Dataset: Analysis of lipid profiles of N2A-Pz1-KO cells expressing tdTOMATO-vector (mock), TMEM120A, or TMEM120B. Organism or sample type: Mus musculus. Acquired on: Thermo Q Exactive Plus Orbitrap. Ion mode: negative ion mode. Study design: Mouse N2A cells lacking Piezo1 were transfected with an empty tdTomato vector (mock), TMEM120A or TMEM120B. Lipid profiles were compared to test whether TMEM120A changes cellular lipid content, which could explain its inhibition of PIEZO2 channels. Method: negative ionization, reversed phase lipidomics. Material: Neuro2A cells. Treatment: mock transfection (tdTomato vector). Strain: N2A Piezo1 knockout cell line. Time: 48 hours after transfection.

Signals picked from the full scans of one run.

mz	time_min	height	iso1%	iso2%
965.5412	12.50	9.2e5	45	-
520.3510	12.50	5.6e5	20	-
884.5404	12.51	4.8e6	-	-
339.3266	12.51	5.5e5	-	-
733.5509	12.52	8.9e5	40	12
753.5440	12.53	4.4e5	42	-
748.5242	12.54	1.3e6	-	-
822.5529	12.54	5.8e5	54	-
741.5503	12.55	1.6e6	25	-
832.5148	12.55	4.2e5	-	-
223.0200	12.57	7.4e5	-	-
740.5469	12.58	3.9e6	-	-
635.4528	12.58	1.9e6	44	13
738.5205	12.58	5.8e5	-	-
227.0540	12.58	4.3e5	-	-
736.5140	12.58	5.0e6	-	-
335.2954	12.59	2.7e6	23	-
297.2797	12.59	2.2e6	20	-
818.5180	12.59	6.3e5	-	-
305.0229	12.59	4.5e5	-	-
203.0326	12.60	1.0e6	-	-
737.5175	12.61	2.1e6	-	-
666.4711	12.62	9.3e5	43	9
809.5197	12.62	5.9e5	-	-
773.5359	12.63	1.0e7	47	13
855.5403	12.63	7.7e5	45	15
645.4499	12.63	4.9e5	44	-
843.5427	12.65	6.6e5	48	12
859.5376	12.68	2.1e6	51	-
759.5683	12.70	1.8e6	44	-
835.5350	12.71	5.9e6	-	-
917.5391	12.71	5.0e5	49	15
837.5442	12.71	7.8e5	-	-
721.5035	12.71	5.8e5	47	-
227.0540	12.72	4.3e5	11	-
869.5579	12.74	1.1e6	53	-
323.2954	12.75	4.7e5	29	-
799.5513	12.77	8.6e5	46	15
829.5228	12.77	5.4e5	38	13
784.5162	12.77	4.9e5	59	-
